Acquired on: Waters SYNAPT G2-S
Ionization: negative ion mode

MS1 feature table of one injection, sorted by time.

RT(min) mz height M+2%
8.28 409.189 4.6e2 -
8.28 429.261 4.4e2 -
8.30 503.298 1.9e3 -
8.30 973.521 1.9e3 -
8.30 1166.852 1.3e3 -
8.30 335.186 1.1e3 -
8.30 641.195 4.4e2 -
8.32 567.293 2.0e3 -
8.32 465.320 9.2e2 -
8.32 588.258 4.7e2 -
8.34 261.114 3.4e3 -
8.34 593.269 1.0e3 -
8.35 603.214 1.3e3 -
8.35 844.685 5.9e2 -
8.35 702.543 5.4e2 -
8.35 950.521 4.6e2 -
8.37 617.272 3.5e3 -
8.37 516.272 1.0e3 -
8.37 283.137 6.6e2 -
8.37 505.311 6.1e2 -
8.39 806.563 2.7e3 -
8.39 531.201 2.6e3 -
8.39 878.575 2.6e3 -
8.39 873.549 1.4e3 -
8.39 365.196 1.3e3 -
8.39 508.265 8.9e2 -
8.39 193.086 8.0e2 -
8.39 599.187 6.8e2 -
8.39 871.540 5.9e2 -
8.39 848.532 4.6e2 -
8.39 598.189 4.5e2 -
8.40 455.241 2.8e3 -
8.40 595.245 1.8e3 -
8.40 447.237 1.8e3 -
8.40 611.226 9.8e2 -
8.40 449.326 9.7e2 -
8.40 301.216 7.3e2 -
8.40 968.540 5.1e2 -
8.40 876.504 4.5e2 -
8.42 315.197 4.1e3 -
